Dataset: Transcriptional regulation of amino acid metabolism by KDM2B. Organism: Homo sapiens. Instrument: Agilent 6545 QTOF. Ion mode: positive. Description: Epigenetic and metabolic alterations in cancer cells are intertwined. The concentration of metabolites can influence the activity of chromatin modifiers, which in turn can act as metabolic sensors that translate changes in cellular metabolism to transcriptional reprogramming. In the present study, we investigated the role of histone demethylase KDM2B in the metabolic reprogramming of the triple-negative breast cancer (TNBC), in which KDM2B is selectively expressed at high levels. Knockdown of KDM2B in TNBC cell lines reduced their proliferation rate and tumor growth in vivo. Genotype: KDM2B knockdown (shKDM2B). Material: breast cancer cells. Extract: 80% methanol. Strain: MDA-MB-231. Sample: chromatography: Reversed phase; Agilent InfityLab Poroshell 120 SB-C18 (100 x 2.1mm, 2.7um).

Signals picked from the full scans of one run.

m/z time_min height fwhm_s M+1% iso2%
442.336 13.28 1.7e5 10 - -
338.195 13.28 1.5e5 6 - -
259.190 13.29 1.3e6 5 14 5
231.159 13.29 7.5e5 5 - -
245.174 13.29 6.2e5 3 - -
217.143 13.29 2.6e5 5 - -
309.180 13.29 2.2e5 4 - -
111.080 13.29 2.1e5 139 - -
234.170 13.29 1.6e5 11 - -
411.271 13.29 1.6e5 4 55 -
343.187 13.30 3.4e5 5 - -
321.274 13.33 1.9e5 6 - -
289.248 13.34 9.9e5 8 18 -
327.007 13.34 9.8e5 8 9 83
350.101 13.34 9.6e5 5 24 -
245.193 13.34 5.1e5 5 - -
372.065 13.34 3.8e5 7 13 98
320.206 13.34 2.9e5 10 - -
331.001 13.34 2.7e5 10 - -
212.164 13.34 2.6e5 3 - -
165.127 13.35 6.1e5 6 - -
167.022 13.35 2.7e5 8 - -
89.079 13.35 2.2e5 10 - -
131.010 13.35 1.8e5 46 - -
442.206 13.36 2.7e5 5 30 -
262.201 13.36 2.4e5 7 - -
206.190 13.36 2.2e5 5 - -
287.221 13.36 2.1e5 13 - -
331.189 13.36 2.0e5 4 - -
223.063 13.37 1.0e6 27 - -
313.179 13.37 2.7e5 4 - -
853.526 13.40 6.2e5 5 43 16
229.143 13.40 2.2e5 5 - -
355.174 13.40 1.8e5 5 - -
274.201 13.40 1.7e5 6 - -
117.102 13.41 3.0e5 10 - -
246.169 13.41 2.8e5 6 - -
841.481 13.42 6.5e5 4 47 38
233.174 13.42 1.7e5 4 - -
314.304 13.43 8.3e5 4 - -
134.996 13.43 2.9e5 11 - -
127.072 13.43 1.9e5 32 - -
267.195 13.43 1.8e5 4 - -
139.111 13.43 1.6e5 47 - -
153.127 13.44 5.8e5 6 13 -
188.164 13.44 2.9e5 5 - -
235.169 13.44 2.6e5 40 - -
185.164 13.44 1.6e5 8 - -
378.212 13.46 1.6e5 7 - -
240.195 13.48 3.3e5 6 - -
242.211 13.49 5.7e5 5 - -
258.169 13.49 3.3e5 4 - -
136.021 13.49 2.0e5 14 - -
169.122 13.49 1.9e5 7 - -
235.132 13.50 3.5e5 4 - -
232.190 13.51 2.7e5 23 - -
167.106 13.51 1.6e5 20 - -
310.200 13.53 1.8e5 10 - -
268.153 13.54 3.1e5 6 - -
286.201 13.54 2.0e5 8 - -
86.060 13.54 1.7e5 7 - -
217.121 13.55 1.4e6 8 16 -
219.137 13.55 8.7e5 6 12 -
264.195 13.55 2.5e5 5 - -
262.180 13.55 2.3e5 6 - -
463.294 13.56 6.0e5 5 62 -
117.091 13.56 3.0e5 12 - -
296.185 13.56 2.5e5 6 - -
183.137 13.57 1.1e6 5 11 -
251.127 13.57 9.3e5 4 17 -
487.207 13.57 6.4e5 6 25 -
215.163 13.57 2.1e5 12 - -
504.233 13.58 6.8e5 5 30 -
137.132 13.58 3.1e5 26 - -
532.265 13.58 2.6e5 6 25 -
426.276 13.62 6.3e5 5 51 -
293.174 13.62 3.4e5 5 - -
851.543 13.62 1.7e5 4 42 -
255.122 13.63 3.4e5 4 14 -
464.372 13.63 3.1e5 36 - -
328.211 13.63 2.7e5 6 - -
333.166 13.63 2.1e5 4 - -
398.253 13.63 1.8e5 4 - -
302.232 13.64 5.3e5 7 18 -
267.195 13.64 5.0e5 6 - -
285.205 13.64 4.7e5 6 - -
330.262 13.64 4.4e5 6 15 -
237.112 13.64 3.0e5 7 - -
181.158 13.64 1.8e5 3 - -
161.096 13.64 1.6e5 31 - -
272.185 13.64 1.6e5 4 - -
89.079 13.65 2.0e5 8 - -
277.179 13.65 2.0e5 8 - -
294.227 13.65 1.9e5 5 - -
223.169 13.65 1.7e5 54 - -
300.325 13.67 1.3e6 5 21 -
288.195 13.67 2.4e5 63 - -
242.230 13.68 1.6e5 12 - -
153.091 13.69 1.8e5 11 - -
207.138 13.70 7.3e5 5 14 -
193.122 13.70 4.1e5 5 - -
821.535 13.70 3.8e5 5 54 -
239.200 13.70 3.4e5 8 - -
224.164 13.70 2.0e5 6 - -
792.495 13.71 8.0e5 5 95 -
528.667 13.71 7.7e5 3 83 -
246.152 13.71 4.1e5 6 - -
117.102 13.71 3.1e5 8 - -
136.021 13.71 2.2e5 17 - -
785.490 13.72 7.8e5 4 94 -
303.263 13.72 3.5e5 5 - -
523.995 13.72 3.3e5 4 86 -
349.106 13.72 3.1e5 5 25 -
235.169 13.72 2.8e5 22 - -
240.195 13.74 5.0e5 5 - -
286.273 13.74 1.7e5 4 - -
432.237 13.76 3.8e5 5 - -
415.211 13.76 2.8e5 5 - -
460.268 13.76 2.7e5 5 38 -
342.190 13.76 2.6e5 6 - -
245.174 13.77 2.7e5 3 - -
248.185 13.77 2.1e5 6 - -
231.158 13.78 2.5e5 6 - -
185.153 13.78 2.4e5 52 - -
191.142 13.79 1.4e6 5 15 -
246.148 13.79 3.8e5 3 19 -
288.195 13.79 2.1e5 7 - -
387.121 13.79 1.8e5 4 - -
334.221 13.81 1.3e6 5 18 -
312.216 13.81 8.4e5 5 22 -
317.195 13.81 8.0e5 5 - -
201.127 13.81 4.8e5 5 - -
340.247 13.81 3.5e5 5 23 -
770.483 13.81 3.2e5 5 70 -
117.091 13.81 2.9e5 3 - -
362.253 13.81 2.7e5 6 26 -
513.992 13.81 2.4e5 4 68 -
331.211 13.81 2.0e5 5 - -
279.158 13.81 1.8e5 77 - -
233.174 13.82 1.9e5 4 - -
153.127 13.83 2.6e5 7 - -
166.985 13.84 4.4e5 32 - -
318.280 13.84 3.1e5 4 20 -
215.182 13.84 1.9e5 18 - -
151.111 13.85 1.7e5 21 - -
925.584 13.86 5.2e5 4 54 17
249.148 13.86 2.8e5 5 - -
245.193 13.86 1.8e5 16 - -
169.122 13.86 1.6e5 8 - -
193.122 13.88 4.4e5 6 - -
537.217 13.88 2.7e5 6 27 -
254.174 13.89 1.2e6 4 - -
352.080 13.89 4.3e5 5 25 -
107.049 13.89 3.3e5 6 - -
205.122 13.89 3.0e5 6 - -
310.200 13.89 2.4e5 6 - -
309.169 13.89 1.8e5 5 - -
282.169 13.90 9.0e5 5 - -
225.090 13.90 6.2e5 4 - -
443.112 13.90 2.3e5 5 27 -
520.193 13.90 2.0e5 5 31 -
237.148 13.90 1.6e5 5 - -
272.257 13.91 4.5e5 6 - -
243.195 13.92 4.6e5 6 - -
229.179 13.92 3.7e5 8 - -
478.206 13.92 3.4e5 5 26 -
242.211 13.92 2.7e5 6 - -
534.343 13.92 2.4e5 4 79 -
316.311 13.92 1.5e5 24 - -
123.080 13.93 3.5e5 77 - -
201.127 13.93 3.5e5 5 - -
346.127 13.93 2.2e5 4 - -
246.206 13.93 2.1e5 21 - -
153.091 13.93 1.7e5 19 - -
86.097 13.93 1.6e5 15 - -
197.153 13.95 4.5e5 26 - -
151.148 13.95 4.0e5 4 - -
235.132 13.96 4.2e5 3 - -
523.994 13.97 8.6e5 4 95 -
284.185 13.97 4.1e5 12 - -
227.200 13.97 2.7e5 10 - -
161.059 13.97 2.5e5 5 - -
136.112 13.97 1.9e5 4 - -
338.159 13.98 2.7e5 4 21 -
288.289 14.00 5.6e5 10 - -
280.187 14.00 3.6e5 6 - -
191.154 14.00 2.4e5 18 - -
289.236 14.00 1.7e5 10 - -
151.111 14.00 1.6e5 24 - -
277.200 14.02 1.1e6 4 13 -
322.258 14.02 5.1e5 4 17 -
287.268 14.02 2.3e5 5 - -
267.195 14.02 2.2e5 4 - -
318.227 14.03 2.5e5 9 - -
285.206 14.04 5.3e5 5 - -
271.190 14.04 3.1e5 4 - -
316.247 14.04 2.5e5 3 - -
136.021 14.04 1.9e5 5 - -
283.262 14.04 1.9e5 61 - -
312.180 14.05 2.2e5 3 - -
